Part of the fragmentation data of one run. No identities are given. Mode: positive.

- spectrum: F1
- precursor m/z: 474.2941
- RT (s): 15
mz | int
--- | ---
104.054 | 39
125.000 | 539
126.001 | 50
129.102 | 53
130.050 | 41
146.117 | 284
147.118 | 51
184.073 | 999
185.076 | 107
186.070 | 51
187.074 | 50
212.848 | 39
226.869 | 39
329.188 | 48
//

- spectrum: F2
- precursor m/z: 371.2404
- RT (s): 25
mz | int
--- | ---
118.087 | 586
119.092 | 55
123.082 | 25
167.121 | 54
194.127 | 69
195.113 | 779
196.118 | 70
212.146 | 32
237.132 | 54
254.161 | 999
255.164 | 183
256.163 | 22
//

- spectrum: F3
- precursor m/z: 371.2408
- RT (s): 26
mz | int
--- | ---
118.087 | 653
123.080 | 40
125.071 | 41
153.024 | 24
167.120 | 48
194.128 | 89
195.113 | 697
196.117 | 77
197.116 | 44
212.139 | 28
237.137 | 48
244.964 | 21
254.162 | 999
255.163 | 145
//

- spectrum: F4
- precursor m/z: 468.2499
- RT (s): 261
mz | int
--- | ---
271.144 | 36
285.160 | 154
286.165 | 29
343.165 | 179
344.173 | 999
345.176 | 235
346.182 | 26
468.249 | 102
//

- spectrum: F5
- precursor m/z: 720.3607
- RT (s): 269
mz | int
--- | ---
472.209 | 999
473.210 | 266
474.217 | 29
595.276 | 75
596.283 | 80
597.283 | 35
720.358 | 454
//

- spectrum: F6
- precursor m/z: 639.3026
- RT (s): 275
mz | int
--- | ---
137.058 | 78
139.008 | 62
181.083 | 76
197.079 | 78
209.078 | 129
311.148 | 74
325.170 | 76
343.168 | 161
345.146 | 999
346.150 | 214
347.134 | 66
470.230 | 88
637.286 | 101
639.305 | 99
//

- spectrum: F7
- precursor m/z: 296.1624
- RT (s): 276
mz | int
--- | ---
96.081 | 233
110.061 | 644
124.076 | 999
125.083 | 424
136.076 | 405
164.071 | 474
180.103 | 178
211.123 | 517
212.130 | 238
225.139 | 264
269.128 | 178
270.134 | 228
283.146 | 186
285.160 | 829
//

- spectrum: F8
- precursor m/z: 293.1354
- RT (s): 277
mz | int
--- | ---
96.081 | 230
110.061 | 518
124.076 | 999
125.084 | 406
136.076 | 336
164.072 | 323
166.088 | 206
211.123 | 521
225.138 | 354
269.130 | 167
270.135 | 193
271.144 | 161
283.145 | 271
285.160 | 733
//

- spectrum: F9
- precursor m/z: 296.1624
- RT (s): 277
mz | int
--- | ---
96.081 | 150
110.061 | 491
124.076 | 999
125.083 | 452
136.076 | 316
164.071 | 413
211.124 | 460
212.130 | 137
225.139 | 236
269.129 | 126
270.134 | 132
271.143 | 146
283.143 | 188
285.160 | 589
//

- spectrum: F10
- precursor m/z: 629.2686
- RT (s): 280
mz | int
--- | ---
343.167 | 657
344.171 | 245
381.117 | 433
382.120 | 118
383.124 | 144
399.125 | 308
400.128 | 158
505.191 | 116
506.200 | 620
507.203 | 182
524.209 | 93
591.320 | 428
592.321 | 177
629.266 | 999
//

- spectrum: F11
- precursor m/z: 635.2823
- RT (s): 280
mz | int
--- | ---
343.164 | 718
344.166 | 213
345.147 | 188
365.147 | 250
387.129 | 999
388.136 | 239
389.142 | 194
512.213 | 401
513.213 | 168
591.319 | 339
613.303 | 254
615.273 | 373
616.275 | 165
635.281 | 600
//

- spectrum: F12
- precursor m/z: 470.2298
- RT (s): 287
mz | int
--- | ---
123.042 | 115
137.058 | 55
180.101 | 91
193.085 | 48
195.099 | 48
209.078 | 107
251.090 | 45
267.120 | 60
299.137 | 52
300.139 | 55
345.145 | 999
346.150 | 243
353.250 | 48
467.232 | 59
//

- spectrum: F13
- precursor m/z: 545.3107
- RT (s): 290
mz | int
--- | ---
181.085 | 51
271.143 | 195
272.150 | 53
295.148 | 52
297.159 | 350
298.166 | 209
406.212 | 199
407.217 | 62
419.221 | 51
420.228 | 212
421.235 | 999
422.239 | 273
423.243 | 57
545.313 | 268
//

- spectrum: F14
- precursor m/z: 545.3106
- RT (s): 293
mz | int
--- | ---
123.042 | 59
133.086 | 83
177.109 | 62
209.077 | 67
271.144 | 252
297.161 | 265
298.165 | 226
299.170 | 64
406.211 | 208
420.227 | 168
421.236 | 999
422.240 | 288
543.302 | 63
545.311 | 227
//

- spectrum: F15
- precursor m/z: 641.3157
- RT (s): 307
mz | int
--- | ---
180.101 | 999
197.079 | 160
206.081 | 843
280.113 | 145
303.168 | 451
308.111 | 815
309.119 | 162
329.153 | 155
385.182 | 161
398.204 | 364
429.165 | 199
496.209 | 188
499.212 | 143
514.213 | 163
//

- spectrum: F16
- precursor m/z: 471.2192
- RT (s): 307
mz | int
--- | ---
123.042 | 103
124.075 | 93
165.053 | 92
180.102 | 138
181.086 | 188
193.084 | 110
197.078 | 107
207.103 | 91
209.077 | 300
223.093 | 141
267.118 | 137
281.134 | 115
429.259 | 999
430.264 | 308
//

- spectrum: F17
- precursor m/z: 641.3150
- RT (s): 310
mz | int
--- | ---
124.077 | 123
180.101 | 907
181.106 | 127
280.118 | 134
303.169 | 581
304.174 | 138
308.113 | 999
309.119 | 124
393.166 | 139
398.207 | 539
399.207 | 151
456.215 | 130
498.220 | 141
516.235 | 156
//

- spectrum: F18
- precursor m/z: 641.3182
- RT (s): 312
mz | int
--- | ---
123.042 | 107
180.102 | 957
208.096 | 148
209.079 | 115
280.119 | 130
290.105 | 109
301.155 | 110
303.170 | 465
308.112 | 999
309.117 | 143
393.165 | 193
398.208 | 431
399.209 | 180
516.234 | 149
//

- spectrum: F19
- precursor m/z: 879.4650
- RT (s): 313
mz | int
--- | ---
123.043 | 56
197.081 | 45
209.077 | 46
223.095 | 37
464.222 | 40
587.291 | 54
589.307 | 37
590.303 | 38
631.312 | 619
632.315 | 302
633.323 | 65
755.387 | 35
877.454 | 75
879.466 | 999
//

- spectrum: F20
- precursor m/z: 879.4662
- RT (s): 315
mz | int
--- | ---
463.207 | 49
464.220 | 88
465.223 | 108
507.229 | 51
587.288 | 167
588.284 | 78
589.306 | 160
590.306 | 56
631.313 | 692
632.317 | 261
633.323 | 72
754.373 | 59
755.380 | 47
879.465 | 999
//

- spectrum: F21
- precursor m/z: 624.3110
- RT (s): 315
mz | int
--- | ---
299.140 | 23
301.155 | 51
414.179 | 27
455.988 | 20
468.214 | 97
469.216 | 29
475.997 | 24
477.989 | 41
482.229 | 22
540.007 | 130
558.019 | 38
587.287 | 26
605.296 | 33
622.030 | 999
//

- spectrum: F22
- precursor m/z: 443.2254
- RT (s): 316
mz | int
--- | ---
123.043 | 300
123.081 | 144
124.076 | 557
125.083 | 167
181.085 | 194
195.101 | 118
197.078 | 162
209.080 | 147
223.096 | 134
237.110 | 116
237.143 | 120
255.120 | 150
316.154 | 999
317.159 | 240
//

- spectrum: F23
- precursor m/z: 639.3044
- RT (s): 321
mz | int
--- | ---
123.043 | 235
209.083 | 159
301.158 | 908
302.162 | 224
329.156 | 240
371.168 | 180
413.174 | 161
429.167 | 995
430.173 | 212
431.184 | 999
432.184 | 323
516.237 | 498
517.238 | 220
639.302 | 317
//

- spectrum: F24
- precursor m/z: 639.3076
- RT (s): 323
mz | int
--- | ---
89.061 | 242
102.069 | 226
133.087 | 490
144.078 | 245
166.089 | 294
177.113 | 228
188.103 | 252
301.156 | 999
329.154 | 206
413.170 | 160
429.167 | 606
431.182 | 498
432.184 | 173
516.234 | 233
//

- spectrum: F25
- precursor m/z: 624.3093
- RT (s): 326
mz | int
--- | ---
301.155 | 28
393.970 | 27
455.988 | 23
468.214 | 40
475.997 | 22
477.989 | 49
540.006 | 118
558.015 | 43
622.029 | 999
//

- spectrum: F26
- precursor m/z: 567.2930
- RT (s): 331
mz | int
--- | ---
173.131 | 21
175.147 | 47
187.146 | 21
189.162 | 37
217.158 | 25
235.168 | 46
317.209 | 65
405.311 | 23
423.323 | 27
441.333 | 22
487.337 | 999
488.341 | 328
489.343 | 58
567.292 | 135
//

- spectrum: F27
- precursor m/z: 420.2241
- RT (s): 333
mz | int
--- | ---
130.065 | 137
166.085 | 289
180.100 | 102
236.127 | 21
280.117 | 22
291.170 | 28
295.142 | 999
296.145 | 206
//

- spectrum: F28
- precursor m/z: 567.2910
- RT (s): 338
mz | int
--- | ---
119.085 | 53
175.147 | 53
189.164 | 84
217.156 | 86
235.166 | 54
317.210 | 89
409.308 | 51
439.319 | 62
485.321 | 212
486.329 | 66
487.337 | 360
488.343 | 111
565.277 | 999
567.285 | 147
//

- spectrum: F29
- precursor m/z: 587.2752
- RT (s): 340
mz | int
--- | ---
123.041 | 109
123.079 | 86
137.056 | 71
181.083 | 132
197.078 | 80
209.076 | 101
237.108 | 110
255.120 | 69
299.137 | 999
300.140 | 177
343.163 | 200
507.306 | 264
508.306 | 74
587.282 | 652
//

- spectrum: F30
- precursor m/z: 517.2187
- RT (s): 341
mz | int
--- | ---
123.041 | 374
137.055 | 129
142.937 | 999
179.069 | 82
179.101 | 112
181.083 | 100
197.078 | 200
209.077 | 102
237.107 | 135
255.118 | 117
269.132 | 91
311.141 | 84
397.268 | 108
419.248 | 143
//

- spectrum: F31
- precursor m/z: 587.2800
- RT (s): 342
mz | int
--- | ---
123.040 | 350
137.057 | 151
181.082 | 224
195.099 | 122
197.078 | 269
209.076 | 200
255.119 | 130
299.136 | 999
329.156 | 184
343.163 | 501
464.215 | 130
491.308 | 157
507.303 | 181
587.281 | 624
//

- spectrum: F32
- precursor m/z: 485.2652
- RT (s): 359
mz | int
--- | ---
123.041 | 220
123.082 | 72
162.111 | 999
163.112 | 53
169.084 | 52
181.081 | 65
209.078 | 147
221.115 | 58
223.094 | 61
237.108 | 70
289.155 | 96
301.153 | 119
325.160 | 68
426.197 | 72
//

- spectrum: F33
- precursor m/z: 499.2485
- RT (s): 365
mz | int
--- | ---
123.042 | 999
123.080 | 294
137.056 | 295
139.074 | 246
157.015 | 252
163.072 | 235
169.086 | 239
179.068 | 196
181.082 | 360
195.102 | 286
209.077 | 334
237.108 | 292
265.143 | 228
437.298 | 263
//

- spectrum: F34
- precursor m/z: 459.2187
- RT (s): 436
mz | int
--- | ---
109.101 | 135
121.100 | 121
123.041 | 291
123.079 | 250
137.057 | 189
139.008 | 135
179.070 | 124
181.085 | 227
197.078 | 120
209.078 | 121
249.184 | 123
255.122 | 151
303.234 | 179
457.369 | 999
//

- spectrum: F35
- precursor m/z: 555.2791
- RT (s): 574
mz | int
--- | ---
123.042 | 999
123.083 | 443
137.059 | 657
179.069 | 460
181.084 | 918
195.101 | 388
197.080 | 428
209.079 | 338
237.111 | 409
251.126 | 360
293.137 | 336
295.153 | 457
311.147 | 334
552.639 | 587
//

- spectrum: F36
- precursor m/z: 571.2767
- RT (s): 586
mz | int
--- | ---
123.042 | 999
137.057 | 721
179.068 | 346
181.085 | 550
195.100 | 649
197.079 | 646
209.081 | 642
235.131 | 338
237.111 | 367
253.107 | 440
255.122 | 547
267.120 | 338
313.165 | 389
329.161 | 578
//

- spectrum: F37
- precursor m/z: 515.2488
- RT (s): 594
mz | int
--- | ---
123.043 | 999
123.082 | 309
137.058 | 544
179.069 | 403
181.085 | 674
193.086 | 283
195.102 | 364
197.079 | 530
209.080 | 491
237.112 | 555
251.127 | 341
255.122 | 659
256.266 | 287
325.165 | 314
//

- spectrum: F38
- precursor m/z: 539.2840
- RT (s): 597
mz | int
--- | ---
123.043 | 999
123.081 | 535
137.058 | 512
181.084 | 643
195.099 | 556
209.078 | 480
223.095 | 500
237.111 | 602
251.127 | 460
267.122 | 534
282.281 | 703
295.119 | 450
295.152 | 691
539.288 | 463
//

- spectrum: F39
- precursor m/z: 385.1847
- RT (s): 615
mz | int
--- | ---
97.065 | 186
109.103 | 204
121.065 | 230
123.043 | 647
123.081 | 504
125.021 | 172
137.059 | 294
137.096 | 230
179.069 | 231
181.084 | 411
183.064 | 808
195.099 | 179
197.079 | 435
255.121 | 999
//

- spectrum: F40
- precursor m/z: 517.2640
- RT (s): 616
mz | int
--- | ---
97.066 | 373
123.043 | 975
123.081 | 476
137.059 | 504
181.084 | 699
183.064 | 290
195.099 | 515
197.081 | 582
237.111 | 473
255.121 | 624
325.163 | 315
515.374 | 340
515.446 | 999
517.267 | 320
//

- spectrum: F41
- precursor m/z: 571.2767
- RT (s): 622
mz | int
--- | ---
123.043 | 999
123.080 | 345
137.058 | 645
181.084 | 448
183.064 | 378
193.086 | 335
195.100 | 571
197.079 | 543
209.079 | 513
237.111 | 704
255.122 | 482
267.120 | 356
311.146 | 444
329.160 | 487
//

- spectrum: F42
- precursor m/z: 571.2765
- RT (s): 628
mz | int
--- | ---
123.043 | 999
123.081 | 386
137.058 | 536
181.084 | 814
193.083 | 367
195.101 | 608
197.079 | 508
209.078 | 409
223.094 | 410
237.110 | 515
255.122 | 625
295.151 | 434
329.157 | 723
569.298 | 366
//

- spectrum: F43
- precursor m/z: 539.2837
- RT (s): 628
mz | int
--- | ---
123.043 | 656
123.081 | 339
181.084 | 557
193.085 | 330
209.081 | 359
223.095 | 371
235.132 | 380
237.111 | 435
282.281 | 999
283.283 | 327
295.118 | 417
295.154 | 475
537.265 | 315
539.285 | 303
//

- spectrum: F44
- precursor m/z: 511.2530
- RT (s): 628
mz | int
--- | ---
97.066 | 379
123.042 | 999
123.081 | 544
124.087 | 380
137.059 | 578
181.084 | 370
193.083 | 389
195.100 | 390
209.079 | 591
221.116 | 380
223.096 | 406
237.109 | 472
267.121 | 552
295.151 | 352
//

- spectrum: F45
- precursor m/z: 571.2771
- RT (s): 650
mz | int
--- | ---
123.042 | 811
123.081 | 569
124.087 | 553
137.058 | 464
179.106 | 404
181.085 | 999
193.086 | 404
195.098 | 379
197.079 | 491
209.079 | 536
255.122 | 411
267.121 | 410
311.148 | 453
329.159 | 692
//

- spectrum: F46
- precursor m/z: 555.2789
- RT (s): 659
mz | int
--- | ---
123.043 | 999
123.081 | 906
124.088 | 906
137.060 | 402
181.084 | 722
193.083 | 392
195.100 | 570
197.078 | 376
209.080 | 442
237.108 | 588
255.121 | 458
295.153 | 583
311.148 | 377
552.635 | 788
//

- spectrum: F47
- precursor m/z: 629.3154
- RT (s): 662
mz | int
--- | ---
123.042 | 514
123.081 | 365
124.087 | 368
137.059 | 337
181.083 | 343
197.081 | 326
209.080 | 311
255.121 | 384
311.147 | 279
313.166 | 291
323.148 | 304
325.163 | 325
329.159 | 999
341.159 | 342
//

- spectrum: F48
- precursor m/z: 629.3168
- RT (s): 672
mz | int
--- | ---
97.067 | 299
123.042 | 693
123.081 | 434
124.087 | 460
137.058 | 332
181.085 | 477
197.078 | 516
209.080 | 329
237.111 | 546
255.122 | 507
311.147 | 379
313.165 | 529
323.146 | 339
329.158 | 999
//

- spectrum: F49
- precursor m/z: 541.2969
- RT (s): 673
mz | int
--- | ---
121.102 | 247
123.042 | 690
123.082 | 592
124.087 | 999
177.090 | 242
181.085 | 366
197.077 | 307
209.079 | 308
237.112 | 497
249.109 | 236
282.285 | 252
283.284 | 265
295.151 | 266
541.299 | 367
//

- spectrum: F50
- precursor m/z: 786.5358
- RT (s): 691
mz | int
--- | ---
123.042 | 81
124.088 | 999
125.093 | 66
137.058 | 67
197.080 | 56
495.267 | 306
496.273 | 125
551.331 | 459
552.335 | 156
607.393 | 435
608.399 | 221
609.398 | 53
663.454 | 375
664.455 | 174
//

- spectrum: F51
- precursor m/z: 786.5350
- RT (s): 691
mz | int
--- | ---
122.097 | 58
124.088 | 999
125.090 | 80
197.079 | 67
255.121 | 65
439.201 | 61
495.269 | 367
496.271 | 124
551.330 | 428
552.336 | 153
607.391 | 411
608.396 | 200
663.454 | 386
664.457 | 222
//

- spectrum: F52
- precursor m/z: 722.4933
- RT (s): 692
mz | int
--- | ---
439.203 | 198
440.210 | 68
495.267 | 986
496.269 | 327
497.272 | 59
551.330 | 999
552.334 | 423
553.337 | 100
607.393 | 913
608.395 | 375
609.396 | 80
663.455 | 682
664.455 | 292
685.437 | 321
//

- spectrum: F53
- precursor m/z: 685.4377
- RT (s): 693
mz | int
--- | ---
123.042 | 62
123.080 | 72
137.057 | 66
197.078 | 76
237.111 | 50
255.120 | 74
295.153 | 51
327.142 | 48
329.158 | 129
369.189 | 63
381.187 | 60
385.182 | 55
683.592 | 65
685.438 | 999
//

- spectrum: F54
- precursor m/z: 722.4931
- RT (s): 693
mz | int
--- | ---
123.042 | 110
329.158 | 96
439.205 | 194
495.267 | 918
496.271 | 280
551.330 | 999
552.333 | 389
607.393 | 914
608.395 | 390
609.399 | 102
663.456 | 567
664.460 | 247
685.434 | 278
686.439 | 101
//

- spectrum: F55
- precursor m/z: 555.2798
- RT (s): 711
mz | int
--- | ---
123.042 | 999
124.088 | 498
137.059 | 444
179.107 | 333
181.084 | 470
193.084 | 342
195.099 | 317
197.079 | 376
209.080 | 365
237.111 | 503
251.125 | 363
295.154 | 488
311.147 | 366
552.639 | 562
//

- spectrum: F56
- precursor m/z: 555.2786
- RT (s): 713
mz | int
--- | ---
123.043 | 999
123.082 | 365
124.087 | 426
137.059 | 316
179.105 | 365
181.085 | 518
193.084 | 314
195.099 | 370
209.079 | 347
237.111 | 642
255.122 | 322
295.152 | 388
311.147 | 328
552.637 | 577
//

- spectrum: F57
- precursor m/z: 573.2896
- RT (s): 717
mz | int
--- | ---
123.043 | 796
137.057 | 574
181.085 | 692
195.100 | 378
197.078 | 439
209.079 | 439
223.093 | 326
237.110 | 439
255.121 | 331
267.124 | 356
311.145 | 306
313.162 | 327
329.159 | 999
573.287 | 370
//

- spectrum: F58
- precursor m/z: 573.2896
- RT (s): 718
mz | int
--- | ---
123.042 | 845
137.058 | 532
181.083 | 795
183.063 | 362
193.084 | 311
195.099 | 481
197.079 | 569
209.078 | 506
211.093 | 378
237.108 | 499
255.121 | 559
311.145 | 442
329.156 | 999
571.309 | 384
//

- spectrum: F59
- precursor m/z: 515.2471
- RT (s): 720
mz | int
--- | ---
123.042 | 999
137.058 | 521
181.084 | 517
193.084 | 302
195.100 | 584
197.080 | 488
209.080 | 578
223.096 | 308
237.110 | 472
251.125 | 286
255.122 | 734
295.152 | 331
313.164 | 286
513.268 | 366
//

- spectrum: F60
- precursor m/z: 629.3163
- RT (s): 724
mz | int
--- | ---
123.042 | 620
137.057 | 365
181.083 | 420
195.100 | 339
197.078 | 442
209.079 | 313
255.120 | 420
311.147 | 330
313.160 | 316
323.148 | 347
325.162 | 269
329.158 | 999
341.156 | 340
629.318 | 258
//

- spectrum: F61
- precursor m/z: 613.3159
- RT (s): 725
mz | int
--- | ---
123.042 | 635
137.058 | 547
181.083 | 865
183.062 | 388
195.100 | 471
197.079 | 590
209.079 | 629
237.111 | 652
255.121 | 646
295.151 | 413
311.146 | 621
325.162 | 387
329.158 | 999
341.158 | 420
//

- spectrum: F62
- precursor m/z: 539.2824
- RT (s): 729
mz | int
--- | ---
123.043 | 999
137.057 | 315
177.089 | 315
181.084 | 427
193.083 | 371
209.081 | 372
235.129 | 302
237.110 | 656
251.126 | 350
277.141 | 386
282.280 | 638
295.151 | 523
537.269 | 328
539.279 | 350
//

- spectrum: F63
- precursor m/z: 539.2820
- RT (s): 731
mz | int
--- | ---
123.043 | 999
181.084 | 845
193.083 | 464
195.099 | 548
197.080 | 426
235.130 | 505
237.109 | 690
251.127 | 427
277.142 | 469
282.279 | 798
295.116 | 491
295.152 | 621
537.305 | 393
539.286 | 620
//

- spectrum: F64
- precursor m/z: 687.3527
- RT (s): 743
mz | int
--- | ---
123.042 | 797
137.059 | 515
181.084 | 349
195.099 | 379
197.079 | 505
209.080 | 471
237.110 | 336
255.120 | 616
311.147 | 376
329.157 | 999
341.157 | 418
381.192 | 353
385.184 | 597
685.437 | 676
//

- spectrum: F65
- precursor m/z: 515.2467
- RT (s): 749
mz | int
--- | ---
123.042 | 999
137.058 | 465
181.083 | 514
183.065 | 212
193.084 | 247
195.099 | 446
197.079 | 424
209.078 | 504
237.110 | 450
251.124 | 222
255.121 | 554
267.120 | 288
269.136 | 317
513.268 | 259
//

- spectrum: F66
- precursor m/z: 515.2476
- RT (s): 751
mz | int
--- | ---
123.041 | 999
137.058 | 512
179.068 | 341
181.084 | 869
193.084 | 335
195.099 | 537
197.078 | 577
209.079 | 817
237.111 | 592
251.127 | 336
253.106 | 327
255.119 | 735
267.120 | 362
325.162 | 340
//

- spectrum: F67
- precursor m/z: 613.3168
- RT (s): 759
mz | int
--- | ---
123.042 | 999
137.058 | 603
181.083 | 609
195.098 | 491
197.078 | 457
209.079 | 669
223.094 | 365
237.109 | 531
255.121 | 420
295.150 | 427
311.147 | 607
313.162 | 426
329.156 | 972
341.158 | 444
//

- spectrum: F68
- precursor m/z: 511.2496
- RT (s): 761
mz | int
--- | ---
123.042 | 875
137.058 | 413
179.069 | 351
181.084 | 738
193.084 | 438
197.078 | 552
209.079 | 999
223.094 | 460
235.130 | 337
237.112 | 659
253.107 | 347
267.120 | 598
509.268 | 316
511.251 | 432
//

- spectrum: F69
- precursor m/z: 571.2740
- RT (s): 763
mz | int
--- | ---
123.042 | 999
137.058 | 361
181.083 | 635
183.063 | 265
193.084 | 319
195.099 | 461
197.079 | 579
209.079 | 520
237.110 | 356
251.127 | 261
255.120 | 431
267.122 | 358
311.147 | 278
329.157 | 532
//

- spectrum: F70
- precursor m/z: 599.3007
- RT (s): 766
mz | int
--- | ---
123.043 | 999
137.057 | 489
179.071 | 366
181.083 | 647
195.099 | 381
197.079 | 362
209.078 | 648
223.095 | 469
237.110 | 451
295.151 | 607
311.148 | 371
329.157 | 924
341.157 | 408
597.307 | 350
//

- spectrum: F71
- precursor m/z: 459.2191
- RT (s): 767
mz | int
--- | ---
123.043 | 999
137.057 | 676
165.052 | 286
179.069 | 297
181.084 | 679
183.062 | 515
195.099 | 328
197.078 | 626
209.079 | 243
237.111 | 345
255.120 | 870
267.120 | 263
269.136 | 422
329.156 | 330
//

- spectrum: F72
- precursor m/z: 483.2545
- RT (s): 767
mz | int
--- | ---
123.042 | 999
137.057 | 465
179.068 | 516
181.083 | 782
193.083 | 462
195.100 | 595
209.077 | 647
223.093 | 622
235.129 | 356
237.109 | 727
251.126 | 421
295.152 | 440
481.244 | 453
483.257 | 543
//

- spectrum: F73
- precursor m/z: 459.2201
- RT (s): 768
mz | int
--- | ---
123.042 | 999
137.057 | 484
179.068 | 228
181.083 | 551
183.062 | 387
195.100 | 291
197.079 | 537
209.078 | 259
223.095 | 250
237.111 | 276
255.121 | 739
269.136 | 463
329.156 | 279
457.339 | 200
//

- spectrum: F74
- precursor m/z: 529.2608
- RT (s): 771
mz | int
--- | ---
121.062 | 296
123.042 | 999
137.057 | 500
181.084 | 667
195.098 | 294
197.078 | 668
209.078 | 864
223.093 | 294
237.110 | 453
255.122 | 410
267.122 | 552
283.115 | 334
329.157 | 349
529.267 | 279
//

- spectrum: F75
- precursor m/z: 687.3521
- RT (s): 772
mz | int
--- | ---
123.041 | 817
137.057 | 613
181.083 | 501
195.100 | 414
197.078 | 553
209.078 | 456
237.110 | 541
255.119 | 534
311.147 | 426
329.156 | 999
341.154 | 471
369.187 | 388
385.182 | 619
685.437 | 577
//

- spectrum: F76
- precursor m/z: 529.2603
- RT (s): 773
mz | int
--- | ---
123.042 | 999
137.058 | 574
181.084 | 638
195.098 | 427
197.078 | 422
209.079 | 867
223.093 | 409
237.110 | 383
251.123 | 302
255.121 | 465
267.120 | 580
311.142 | 282
527.251 | 279
529.262 | 436
//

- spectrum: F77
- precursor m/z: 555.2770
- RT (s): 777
mz | int
--- | ---
123.042 | 999
179.068 | 385
181.083 | 829
193.084 | 388
195.099 | 507
197.078 | 440
209.078 | 551
237.110 | 666
251.124 | 416
255.119 | 395
295.113 | 389
295.152 | 392
311.145 | 389
552.636 | 749
//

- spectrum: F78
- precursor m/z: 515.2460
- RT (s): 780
mz | int
--- | ---
123.042 | 999
137.058 | 407
179.069 | 340
181.084 | 917
193.083 | 279
195.099 | 347
197.077 | 595
209.078 | 574
235.133 | 376
237.108 | 399
255.120 | 593
267.121 | 413
325.159 | 287
513.265 | 364
//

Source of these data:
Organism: Homo sapiens
MS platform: maXis
Sample: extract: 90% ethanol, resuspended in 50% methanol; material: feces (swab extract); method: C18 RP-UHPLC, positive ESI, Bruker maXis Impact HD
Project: feeding study
Keywords: human, fecal, swab wash test
